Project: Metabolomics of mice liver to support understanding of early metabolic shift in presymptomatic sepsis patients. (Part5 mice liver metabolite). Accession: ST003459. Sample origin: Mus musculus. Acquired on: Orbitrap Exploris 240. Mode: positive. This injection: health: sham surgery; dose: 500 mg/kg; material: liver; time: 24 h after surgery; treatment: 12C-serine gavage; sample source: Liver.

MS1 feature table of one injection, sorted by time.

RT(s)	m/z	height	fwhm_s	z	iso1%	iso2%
308	401.214	8.8e5	3	1	22	-
308	225.121	4.9e5	3	-	-	-
308	430.230	4.8e5	2	-	-	-
308	254.647	4.3e5	3	-	-	-
308	207.080	3.0e5	3	-	-	-
308	471.220	2.8e5	3	-	-	-
308	486.262	2.4e5	3	2	30	-
308	494.746	2.3e5	2	2	53	-
308	486.011	1.9e5	3	2	49	-
309	151.096	2.1e6	3	1	6	-
309	246.145	8.1e5	3	-	-	-
309	89.060	7.4e5	4	-	-	-
309	442.277	6.1e5	3	1	18	-
309	363.170	5.9e5	3	1	16	-
309	387.271	3.9e5	3	1	20	-
309	409.219	3.4e5	3	1	18	-
309	385.730	3.1e5	3	2	40	-
309	347.229	2.3e5	3	-	-	-
309	348.070	2.1e5	3	-	-	-
309	173.078	2.0e5	9	-	-	-
310	280.129	7.4e5	3	1	15	-
310	296.124	5.4e5	3	-	-	-
310	496.927	3.5e5	5	3	78	-
310	317.218	3.4e5	3	-	-	-
310	241.118	3.3e5	3	-	-	-
310	458.297	3.3e5	3	-	-	-
310	240.134	2.8e5	3	-	-	-
310	230.620	2.5e5	3	-	-	-
310	538.127	2.0e5	3	-	-	-
310	265.182	2.8e5	3	-	-	-
310	330.201	2.7e5	2	-	-	-
310	318.166	2.6e5	3	-	-	-
310	381.213	2.1e5	3	-	-	-
310	459.229	2.0e5	3	-	-	-
311	215.660	3.5e5	3	-	-	-
311	371.685	2.4e5	3	-	-	-
312	253.118	1.5e6	3	1	13	-
312	166.050	1.2e6	3	1	7	-
312	90.055	9.5e5	3	-	-	-
312	243.183	5.4e5	3	-	-	-
312	114.055	5.4e5	3	-	-	-
312	595.783	4.5e5	3	2	63	-
312	430.277	3.5e5	3	-	-	-
312	203.103	3.3e5	3	-	-	-
312	345.213	3.2e5	3	-	-	-
312	271.092	2.9e5	3	-	-	-
312	236.128	2.8e5	9	1	14	-
312	400.201	1.6e6	3	2	37	-
312	99.044	4.2e5	3	-	-	-
312	566.302	3.0e5	3	3	84	-
312	799.395	2.8e5	2	-	-	-
312	301.703	2.7e5	3	-	-	-
312	308.158	2.7e5	3	-	-	-
313	535.218	9.5e5	3	1	21	-
313	387.271	3.2e5	3	-	-	-
313	388.219	3.2e5	3	-	-	-
313	452.617	2.1e5	3	3	73	-
313	539.941	2.0e5	5	3	97	-
314	208.133	1.1e6	5	1	14	-
314	392.264	5.5e5	3	2	44	-
314	292.129	4.2e5	3	-	-	-
314	244.191	3.8e5	3	-	-	-
314	411.690	2.5e5	3	2	41	-
314	644.300	4.2e5	3	1	36	-
314	331.234	3.8e5	3	-	-	-
314	293.113	3.8e5	3	-	-	-
314	666.282	2.2e5	3	-	-	-
314	329.182	2.1e5	4	-	-	-
314	351.203	2.1e5	3	-	-	-
315	72.081	1.6e6	3	-	-	-
315	823.921	1.6e6	3	2	94	-
315	211.105	1.1e6	3	-	-	-
315	510.770	4.9e5	3	2	47	-
315	567.590	4.5e5	3	3	73	-
315	544.320	2.4e5	3	-	-	-
315	289.048	2.3e5	3	-	-	-
315	265.085	2.0e5	3	-	-	-
316	272.190	5.1e5	3	2	29	-
316	324.192	3.8e5	2	-	-	-
316	556.944	3.0e5	3	3	68	-
316	432.209	2.2e5	3	-	-	-
316	239.648	2.2e5	3	-	-	-
316	447.242	2.0e5	3	2	44	-
316	260.161	1.5e6	3	1	10	-
316	553.298	6.0e5	3	1	32	-
316	282.142	6.0e5	3	-	-	-
316	171.113	5.5e5	3	-	-	-
316	283.129	5.3e5	3	-	-	-
316	120.066	2.9e5	3	-	-	-
316	241.116	2.9e5	3	-	-	-
316	331.161	2.2e5	3	-	-	-
316	506.930	2.0e5	3	-	-	-
317	551.312	8.5e5	3	2	63	-
317	432.257	3.9e5	3	-	-	-
317	283.176	3.3e5	3	-	-	-
317	540.179	3.1e5	3	-	-	-
317	165.031	2.6e5	7	-	-	-
317	758.343	2.5e5	3	-	-	-
317	288.155	1.9e5	3	-	-	-
318	867.438	7.1e5	3	2	82	-
